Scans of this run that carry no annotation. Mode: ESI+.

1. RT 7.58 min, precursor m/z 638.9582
VS (over 70%): [117.0916 256.1629 337.1042 365.1318 526.8506 604.3701]
S (30 to 70%): [164.9213 179.9726 217.0990 322.8979 328.8126 421.3042 594.8466 630.4532]

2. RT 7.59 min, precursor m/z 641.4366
VS (over 70%): [641.4365]
W (up to 10%): [81.0296 117.0901 118.0929 175.1333 186.1269 186.9096 215.1455 273.1898 404.9120 526.6743 527.8561 638.6279 638.9493]

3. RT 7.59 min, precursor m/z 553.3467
VS (over 70%): [553.3519]
M (10 to 30%): [286.8350 550.6382 551.6386]
W (up to 10%): [87.0461 90.9759 158.9627 172.1066 200.1171 260.8156 294.9489 299.0365 399.2404 551.3508]

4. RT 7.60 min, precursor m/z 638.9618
VS (over 70%): [117.0957 162.1638 186.9119 244.1530 254.8997 478.4077 513.1356 620.5500 633.1288]
S (30 to 70%): [175.1298 244.1809 273.1865 331.2423 622.6702]

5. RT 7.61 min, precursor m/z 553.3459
VS (over 70%): [553.3478]
M (10 to 30%): [550.6288]
W (up to 10%): [81.0350 90.9748 158.9603 216.9203 226.9530 258.1696 299.9797 320.2746 344.8758 551.3762 551.5552 551.6274]

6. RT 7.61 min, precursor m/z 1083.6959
VS (over 70%): [1083.7059]
W (up to 10%): [158.9655 203.1260 674.8085 799.7795 917.4999 946.6332 982.7123 1011.7523 1037.7469 1038.7095 1062.4709 1062.8541 1072.1143]

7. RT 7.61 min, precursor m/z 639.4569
VS (over 70%): [158.9651]
S (30 to 70%): [114.0666 117.0929 190.9218 215.1522 226.9531 243.0022 280.8208 322.8889 331.2101 365.1326 372.8690 630.4543 634.3917]

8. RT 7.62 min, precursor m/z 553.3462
VS (over 70%): [553.3469]
M (10 to 30%): [87.0437 550.6360 550.8641]
W (up to 10%): [99.0828 140.0458 216.9181 226.9441 310.3193 358.8537 371.2440 473.1505 518.3382 551.3380]

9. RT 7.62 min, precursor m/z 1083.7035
VS (over 70%): [1083.6968]
W (up to 10%): [162.9950 203.1350 204.1301 226.9484 337.1103 463.1524 602.6880 659.4343 682.7997 788.0425 932.4529 1038.6982 1079.7764]

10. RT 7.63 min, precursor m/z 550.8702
VS (over 70%): [87.0453 530.3348]
S (30 to 70%): [135.0044 158.9644 183.0627 203.1315 229.1395 254.8952 255.1218 284.9120 298.3554 515.3270 530.1833 549.0051]

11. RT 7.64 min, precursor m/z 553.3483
VS (over 70%): [553.3510]
M (10 to 30%): [87.0462]
W (up to 10%): [200.1259 201.1254 204.9215 335.2607 420.7058 426.0778 527.3343 528.0876 550.5849 550.6282 551.3640 551.6299]

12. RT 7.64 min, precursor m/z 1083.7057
VS (over 70%): [1083.7057]
W (up to 10%): [79.8919 145.0908 174.0560 343.0934 365.1371 769.8337 854.5946 856.6528 883.0032 989.7543 1037.6562 1037.7068 1046.4592]

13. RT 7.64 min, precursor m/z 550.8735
VS (over 70%): [87.0427 90.9743 200.1204 337.1027 478.1535 516.8590 550.8735]
S (30 to 70%): [120.9861 203.0839 241.1063 276.9434 297.2533 320.2134 530.3415]

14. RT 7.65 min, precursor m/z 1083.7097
VS (over 70%): [1083.7028]
M (10 to 30%): [226.9521]
W (up to 10%): [87.0361 203.1251 206.9089 310.9326 336.9323 430.9146 601.0389 983.4069 1013.6623 1038.6935 1046.7570 1049.2357]

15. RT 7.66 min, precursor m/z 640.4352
VS (over 70%): [90.9768 311.2986 322.8880]
S (30 to 70%): [157.0989 175.1293 192.9232 215.1469 299.1499 404.9805 460.9934 502.9254 505.0346 618.1177 637.3747]

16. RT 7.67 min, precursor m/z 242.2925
VS (over 70%): [141.1618 156.9981 158.9932]
S (30 to 70%): [107.9683 127.1110 198.9617]

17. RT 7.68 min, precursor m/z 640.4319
VS (over 70%): [640.4233]
M (10 to 30%): [117.0928 222.9761 226.9473 273.1868 283.2691 337.1037 465.1576 494.2001 526.8704 594.8256]
W (up to 10%): [131.0305 283.1377 314.9315]

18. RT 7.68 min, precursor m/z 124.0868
VS (over 70%): [124.0868]
M (10 to 30%): [123.0943]
W (up to 10%): [123.0764 124.0317]

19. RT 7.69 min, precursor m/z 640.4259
VS (over 70%): [640.4271]
M (10 to 30%): [90.9794 186.9149 200.9511 226.9525 302.2019 438.1963 453.9731]
W (up to 10%): [177.1097 233.0979 264.9394 325.2830 457.0095 515.4783]

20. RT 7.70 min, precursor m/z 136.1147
VS (over 70%): [136.1122]
M (10 to 30%): [121.0900]
W (up to 10%): [120.0800 134.0941]

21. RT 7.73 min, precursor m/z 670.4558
VS (over 70%): [670.4565]
W (up to 10%): [132.9854 137.0217 158.9630 216.9184 226.9611 252.8676 257.1715 287.0789 302.1988 307.1812 362.9249 405.8451 463.8114]

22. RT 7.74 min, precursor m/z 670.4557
VS (over 70%): [670.4603]
W (up to 10%): [81.0301 157.1046 200.9552 216.9136 226.9525 233.1756 270.9607 302.2028 337.1086 421.0957 589.7930 633.3583 640.4413]

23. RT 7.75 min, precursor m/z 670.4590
VS (over 70%): [670.4575]
W (up to 10%): [117.0923 175.1344 226.9576 244.1694 283.2686 302.7160 337.1044 396.8828 636.3445 661.8327 667.9778 668.4407 668.4829]

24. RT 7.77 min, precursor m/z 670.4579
VS (over 70%): [670.4546]
W (up to 10%): [81.0312 117.0901 175.1201 184.8957 337.1085 389.2708 430.9086 633.1345 659.4655 663.1195 667.9800 668.4712 668.5209]

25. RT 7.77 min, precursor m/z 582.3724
VS (over 70%): [582.3708]
W (up to 10%): [87.0429 168.0765 200.0860 200.1266 206.8850 224.8915 287.6820 359.1974 430.8687 545.3615 559.3616 560.3686 579.8735]

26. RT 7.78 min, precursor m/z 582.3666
VS (over 70%): [582.3680]
M (10 to 30%): [87.0440]
W (up to 10%): [164.9277 186.9080 203.1254 229.0943 229.1444 230.1256 293.8886 446.8690 545.5703 561.3643 579.6522 579.8854]

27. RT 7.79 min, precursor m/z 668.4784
VS (over 70%): [226.9517 273.1861 337.1084]
S (30 to 70%): [81.0360 115.0756 117.0860 118.0500 162.9976 206.1392 320.8597 407.2906 604.6320 643.5575 668.4782]

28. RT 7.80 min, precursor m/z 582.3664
VS (over 70%): [582.3669]
M (10 to 30%): [87.0450]
W (up to 10%): [200.1252 203.1272 229.1437 258.1624 306.9153 318.0592 385.2525 445.2770 518.4407 559.2983 559.8628 580.3839]

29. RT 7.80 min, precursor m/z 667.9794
VS (over 70%): [667.9839]
S (30 to 70%): [81.0325 175.1352 184.8914 186.1238 226.9514 233.1700 244.1658 430.9192 578.7968 594.7426 659.4844 664.4510]
M (10 to 30%): [665.5090]

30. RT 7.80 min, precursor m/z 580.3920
VS (over 70%): [87.0440]
S (30 to 70%): [88.0476 203.1264 241.1000 252.8773 258.1627 337.1094 442.8885 577.4501]
M (10 to 30%): [290.7234 442.8256 511.3004 574.7059 576.9332]

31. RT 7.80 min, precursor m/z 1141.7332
VS (over 70%): [1141.7458]
M (10 to 30%): [226.9502]
W (up to 10%): [316.2302 337.1190 527.8430 592.1530 606.7204 758.0198 824.7805 976.5549 1095.7371 1096.7317 1097.7496 1138.8199]

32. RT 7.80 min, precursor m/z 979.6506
VS (over 70%): [979.6519]
M (10 to 30%): [200.9548]
W (up to 10%): [90.9792 226.9488 290.8685 337.0984 351.0148 357.1384 362.9241 448.7319 549.6732 563.2466 723.9669 886.0060]

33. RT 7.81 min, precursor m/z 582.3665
VS (over 70%): [582.3698]
W (up to 10%): [87.0454 109.1227 200.1201 220.1880 226.9567 229.1498 308.9818 366.8550 546.0102 559.3691 579.8981 580.3864 580.7965]

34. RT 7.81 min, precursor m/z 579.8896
VS (over 70%): [87.0449 200.1171]
S (30 to 70%): [99.0846 157.1331 184.8922 244.8787 254.8968 258.1590 274.8486 355.2666 443.8533 466.9672 548.3666 559.3741]

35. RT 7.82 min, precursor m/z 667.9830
VS (over 70%): [101.0958 311.2961 389.7866 430.9003 447.3152 662.4986]
S (30 to 70%): [158.9615 186.1274 226.9369 362.9152 422.8701 470.8152 613.9379 659.9759]

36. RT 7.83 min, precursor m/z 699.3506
VS (over 70%): [337.1036]
M (10 to 30%): [90.9756 226.9499 430.9178]
W (up to 10%): [158.9599 163.0018 174.9349 216.9280 338.0834 338.1083 338.1358 441.3201 682.4174 691.7755]

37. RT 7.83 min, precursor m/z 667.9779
VS (over 70%): [667.9723]
S (30 to 70%): [99.0798 117.0928 186.1119 200.9519 221.9198 226.9479 286.8419 299.7380 386.1739 404.4220 418.7851 470.7855 665.2919]

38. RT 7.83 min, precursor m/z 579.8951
VS (over 70%): [164.9187 200.1120 229.1458 559.3745 577.3688]
S (30 to 70%): [184.0697 203.1311 235.1676 240.9072 257.0899 324.8745 388.8535 513.9598 533.3395]

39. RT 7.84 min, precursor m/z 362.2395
VS (over 70%): [90.9767 226.9569 362.2375]
S (30 to 70%): [149.0267 158.9670]
M (10 to 30%): [99.0887 121.0317 151.0666 163.0788 224.8816 265.1479 268.3084 287.0432 317.0443]

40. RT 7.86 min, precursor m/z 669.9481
VS (over 70%): [669.9398]
S (30 to 70%): [90.9769 137.0577 200.9425 226.9547 283.2638 408.0635 485.3092 667.9680 668.1089]
M (10 to 30%): [158.9686 175.1277 215.1474 666.9693]

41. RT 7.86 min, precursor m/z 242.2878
VS (over 70%): [85.1012]

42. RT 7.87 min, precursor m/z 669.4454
VS (over 70%): [669.4484]
M (10 to 30%): [158.9664 226.9533]
W (up to 10%): [87.0424 396.8987 404.9309 462.7990 503.3094 540.8959 666.5776 666.7619 667.0490 667.0888 667.7814]

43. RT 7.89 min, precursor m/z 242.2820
VS (over 70%): [242.2859]
W (up to 10%): [107.9691 174.0134 184.8866 220.9687]

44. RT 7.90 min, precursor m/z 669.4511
VS (over 70%): [669.4500]
M (10 to 30%): [81.0692 96.9203 158.9623 200.9483 226.9174 226.9531 331.2310 338.1054 362.9125 380.2098 464.7645 498.8416 666.9550]

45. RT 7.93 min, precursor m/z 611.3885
VS (over 70%): [611.3893]
M (10 to 30%): [87.0437 609.4133]
W (up to 10%): [145.0811 168.0793 184.8854 186.1316 244.1620 282.2811 299.1394 336.9227 473.9426 588.3846 608.9115]

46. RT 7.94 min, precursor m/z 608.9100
VS (over 70%): [87.0436]
S (30 to 70%): [336.9323 588.4015 605.4308 608.9105]
M (10 to 30%): [200.1187 200.9487 226.9508 250.9696 258.1790 287.6853 404.9110 421.2295 443.1550]

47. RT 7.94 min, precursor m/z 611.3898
VS (over 70%): [611.3896]
W (up to 10%): [81.0301 87.0424 164.9282 200.1222 229.1068 229.1404 336.9244 404.9149 472.9044 588.3855 589.3972 608.9101 609.4031]

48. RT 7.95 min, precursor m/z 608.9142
VS (over 70%): [87.0460 608.9143]
S (30 to 70%): [81.0322 229.1606 337.1128]
M (10 to 30%): [158.9650 184.8897 200.9541 203.1297 226.9523 336.9274 472.9244 604.8055 605.4130]

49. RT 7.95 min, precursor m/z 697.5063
VS (over 70%): [337.1038 697.4981]
S (30 to 70%): [118.0944 389.2369 396.9286 487.3221]
M (10 to 30%): [176.9341 186.0943 215.1465 216.9177 244.1545 291.2162 360.2569 630.8785]

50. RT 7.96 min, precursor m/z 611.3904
VS (over 70%): [611.3895]
M (10 to 30%): [87.0447]
W (up to 10%): [81.0303 145.0746 183.1339 203.1299 229.1461 233.1758 345.2234 404.9169 473.2806 574.3871 608.9143 609.4075]

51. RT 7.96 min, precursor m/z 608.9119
VS (over 70%): [87.0437]
S (30 to 70%): [588.3865 608.9203]
M (10 to 30%): [128.9487 171.0923 200.9560 229.1461 261.1639 336.9208 403.0405 545.3602 588.8790 604.5427 605.4286]

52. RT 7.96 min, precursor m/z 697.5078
VS (over 70%): [226.9540 337.1001 697.5125]
S (30 to 70%): [117.0894 175.1327 186.9122 244.1684 302.2065 422.8970 430.9121 688.4800 692.6974]
M (10 to 30%): [155.0760 229.1510]

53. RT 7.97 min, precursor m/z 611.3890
VS (over 70%): [611.3907]
W (up to 10%): [81.0306 87.0427 200.1228 200.9541 203.1301 226.9450 258.1634 336.9281 337.0987 364.1610 588.3797 608.9123 609.4230]

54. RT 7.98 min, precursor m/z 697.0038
VS (over 70%): [337.1139 696.9989]
S (30 to 70%): [81.0315 83.0895 184.8907 226.9548 273.1928 291.1935 324.8108 365.1333 490.8658 544.8217 677.6192 688.9936]

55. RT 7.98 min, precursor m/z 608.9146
VS (over 70%): [87.0442 588.8880]
S (30 to 70%): [183.0611 255.1562 270.9743 336.9265 588.3924]
M (10 to 30%): [117.0898 200.9543 224.8819 365.1353 453.4157 589.3405 608.9186]

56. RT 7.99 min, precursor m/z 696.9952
VS (over 70%): [696.9963]
S (30 to 70%): [216.9241 226.9467 233.1756]
M (10 to 30%): [117.0919 158.9709 175.1306 186.1200 291.2217 337.1020 360.7576 422.8865 563.3780 688.9897]

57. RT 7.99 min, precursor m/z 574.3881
VS (over 70%): [574.3928]
M (10 to 30%): [99.0823]
W (up to 10%): [80.9421 148.9375 163.0028 215.1586 226.9520 304.8330 365.1372 402.7220 415.7728 436.8462 484.7814 527.3407]

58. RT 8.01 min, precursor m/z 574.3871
VS (over 70%): [574.3868]
M (10 to 30%): [81.0306 90.9793 120.9884 184.8795 186.9142 254.9002 331.2330 334.1789 337.1074 527.3453 570.7193]
W (up to 10%): [206.1416 233.0443]

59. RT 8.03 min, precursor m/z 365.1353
VS (over 70%): [365.1352]
M (10 to 30%): [226.9531]
W (up to 10%): [90.9798 125.0621 149.0263 158.9644 163.0076 166.1631 184.8951 226.9143 230.9846 243.0929 325.8806 363.2367]

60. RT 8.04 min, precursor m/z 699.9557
VS (over 70%): [186.1291 226.9487 696.9927 697.4995]
S (30 to 70%): [244.1737 273.1850 294.9473 362.9218 394.0288 430.9055 561.3632 566.8907 619.4926 698.3877]

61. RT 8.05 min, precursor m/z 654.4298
VS (over 70%): [337.1037]
M (10 to 30%): [338.1038 654.4250]
W (up to 10%): [87.0401 90.9738 184.8916 218.9225 310.8449 330.2266 336.7897 339.1279 341.1959 362.8960 404.9252]

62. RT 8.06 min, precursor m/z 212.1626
VS (over 70%): [130.0862]
S (30 to 70%): [212.1660]
W (up to 10%): [84.0810 85.0826 131.0789 170.1854 194.1534]

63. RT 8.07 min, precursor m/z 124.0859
VS (over 70%): [124.0872]
W (up to 10%): [84.0655 122.0972]

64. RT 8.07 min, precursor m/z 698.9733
VS (over 70%): [698.9753]
S (30 to 70%): [226.9527 430.9217]
M (10 to 30%): [117.0929 158.9697 184.8885 273.1865 362.9327]
W (up to 10%): [186.9186 215.1463 383.8366 456.9043 561.3915 662.9409]

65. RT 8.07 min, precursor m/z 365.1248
VS (over 70%): [226.9502]
S (30 to 70%): [158.9643 363.2488]
M (10 to 30%): [90.9779 159.0772 233.1169 243.0984 252.8790 268.1852 308.0375 323.1494 363.3010]
W (up to 10%): [186.9032 276.1618]

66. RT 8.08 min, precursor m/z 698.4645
VS (over 70%): [698.4673]
M (10 to 30%): [215.1529 226.9508 337.1074]
W (up to 10%): [140.0692 158.9641 184.8780 218.9253 242.8402 338.0967 361.9110 648.8143 681.4828 696.6912]

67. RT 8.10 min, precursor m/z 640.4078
VS (over 70%): [640.4119]
M (10 to 30%): [617.9079]
W (up to 10%): [87.0455 140.0725 146.0893 186.9117 200.1221 203.1310 261.1689 302.1193 337.1107 617.4225 637.9362 638.4304]

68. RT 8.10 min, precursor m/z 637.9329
VS (over 70%): [87.0450]
S (30 to 70%): [226.9491 617.9214 637.9368]
M (10 to 30%): [88.0454 90.9763 158.9642 184.8886 283.2718 316.7069 329.2451 362.9236 617.3904 635.4954]

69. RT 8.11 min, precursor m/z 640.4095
VS (over 70%): [640.4120]
M (10 to 30%): [87.0453]
W (up to 10%): [88.0486 200.1213 226.9561 287.1802 298.2210 568.2660 617.4102 618.4069 629.0797 637.9297 638.4342 638.6224]

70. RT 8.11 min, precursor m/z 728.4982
VS (over 70%): [728.5021]
W (up to 10%): [117.0902 252.8726 308.2671 331.2368 606.7396 619.3314 660.7962 724.6059 724.6542 724.8254 725.6007 726.0248 726.5262]

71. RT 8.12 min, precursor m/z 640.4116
VS (over 70%): [640.4102]
W (up to 10%): [81.0293 87.0422 184.8857 200.1209 216.9288 229.1445 603.9222 617.3988 617.9185 618.9095 637.9308 638.4412 638.6219]

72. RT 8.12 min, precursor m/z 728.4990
VS (over 70%): [728.4993]
W (up to 10%): [117.0936 175.1324 186.1242 186.9067 320.8609 336.9243 388.8479 706.3013 720.9324 724.5962 725.6206 726.5158 726.7823]

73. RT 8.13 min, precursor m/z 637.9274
VS (over 70%): [87.0461 637.9367]
S (30 to 70%): [81.0316 158.9656 203.1245 226.9523 258.1548 617.4163]
M (10 to 30%): [88.0474 200.1248 374.7407 498.9106 567.3182 635.4478]

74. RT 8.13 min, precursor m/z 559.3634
VS (over 70%): [559.3679]
W (up to 10%): [174.7940 235.1677 353.0840 353.9007 355.2662 450.7583 516.3242 556.4166 556.7046 556.8828 557.0364 557.0867 557.3857]

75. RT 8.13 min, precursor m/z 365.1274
VS (over 70%): [90.9766 226.9488 363.2436]
M (10 to 30%): [101.0737 123.8995 158.9614 162.9991 184.8903 228.9613 243.0959 252.8806 294.9633 300.1160 363.1560]

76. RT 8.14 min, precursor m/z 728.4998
VS (over 70%): [728.4991]
W (up to 10%): [117.0966 186.1225 218.9332 226.9567 244.1647 273.1760 524.9584 717.4947 724.6124 725.5978 725.6430 726.0214 726.5263]

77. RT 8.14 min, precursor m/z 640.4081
VS (over 70%): [640.4119]
W (up to 10%): [81.0329 87.0460 200.1228 203.1219 255.1616 284.1665 316.2035 341.1949 438.9748 603.3989 617.9128 637.9366 638.4410]

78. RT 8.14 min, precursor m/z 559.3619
VS (over 70%): [559.3658]
M (10 to 30%): [158.9683 216.9217 226.9535 420.8895 536.3669]
W (up to 10%): [130.8942 183.0630 184.8859 238.1528 279.1531 328.1917 337.1154 496.9612]

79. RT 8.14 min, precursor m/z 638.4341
VS (over 70%): [87.0448 226.9544 617.4047]
S (30 to 70%): [180.8990 203.1250 229.1411 617.9221 638.4359]
M (10 to 30%): [88.0478 158.9658 169.0708 184.8924 186.8982 362.9247]

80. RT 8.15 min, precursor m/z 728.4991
VS (over 70%): [728.4988]
W (up to 10%): [117.0932 175.1286 184.8881 185.8902 186.1221 215.1409 226.9522 244.1643 362.9263 477.0194 698.4534 726.0189 726.5357]

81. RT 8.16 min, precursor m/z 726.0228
VS (over 70%): [117.0904 726.0234]
M (10 to 30%): [176.1387 216.9198 226.9501 273.1903 329.2344 341.1173 371.2438 528.9966 621.4244 717.5078 722.5062 723.5959]

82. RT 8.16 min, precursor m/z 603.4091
VS (over 70%): [603.4146]
M (10 to 30%): [206.1392 226.9439]
W (up to 10%): [99.0765 101.0953 145.0883 147.9676 157.1220 184.8887 244.8583 264.9443 306.8681 362.9258 601.4299]

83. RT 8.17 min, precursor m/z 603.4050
VS (over 70%): [90.9752 226.9541 322.7208 567.3917]
S (30 to 70%): [123.0818 129.9920 157.1180 158.9671 184.8900 351.0958 362.9201 387.2413 601.2450 601.4271]

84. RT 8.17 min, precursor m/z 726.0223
VS (over 70%): [726.0258]
S (30 to 70%): [99.0777 117.0892 273.1918 709.8257 724.4879]
M (10 to 30%): [226.9518 233.1745 360.9903 402.0804 661.4888 682.2830 698.6531 717.4973]

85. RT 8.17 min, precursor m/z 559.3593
VS (over 70%): [226.9503]
M (10 to 30%): [83.0835 171.0817 184.8895 216.9172 218.9268 294.8634 320.9700 325.9485 352.9155 537.3602 543.2576 556.4326 556.8830]

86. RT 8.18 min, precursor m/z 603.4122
VS (over 70%): [603.4095]
W (up to 10%): [128.9528 157.1180 158.9426 158.9612 177.1241 219.0675 226.9451 264.9305 337.1075 380.2764 400.9773 476.8416 601.4187]

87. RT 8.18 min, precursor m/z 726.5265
VS (over 70%): [726.5315]
S (30 to 70%): [117.0898 487.3279 592.8184 723.5900]
M (10 to 30%): [90.9767 186.1256 233.1736 244.1622 429.2895 522.9406 663.9410 685.4457 720.5041]

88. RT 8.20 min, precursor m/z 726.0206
VS (over 70%): [117.0912 726.0296]
S (30 to 70%): [175.1319 244.1722 445.2725 717.5107 718.0201 723.5938]
M (10 to 30%): [101.0899 215.1449 226.9520 270.9896 503.3289 722.6018]

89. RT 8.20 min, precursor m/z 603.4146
VS (over 70%): [603.4094]
M (10 to 30%): [184.8866 451.7855]
W (up to 10%): [87.0365 141.0893 218.9258 226.9503 234.9256 264.9262 400.9030 429.2696 468.1887 545.3599 601.3860]

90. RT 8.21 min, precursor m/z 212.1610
VS (over 70%): [130.0870 212.1636]
W (up to 10%): [131.0877]

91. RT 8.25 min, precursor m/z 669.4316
VS (over 70%): [669.4310]
M (10 to 30%): [666.9505]
W (up to 10%): [87.0444 120.9923 203.1273 258.1628 337.1071 362.9282 432.3058 532.8384 573.3673 646.4437 667.4008 667.4540]

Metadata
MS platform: maXis
Preparation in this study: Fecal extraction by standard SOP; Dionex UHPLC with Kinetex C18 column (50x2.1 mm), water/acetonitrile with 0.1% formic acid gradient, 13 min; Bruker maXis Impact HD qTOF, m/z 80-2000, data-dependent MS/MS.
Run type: pooled QC
Dataset: Danone fermentation study
Tags: fecal, fermentation, fermented foods
MassIVE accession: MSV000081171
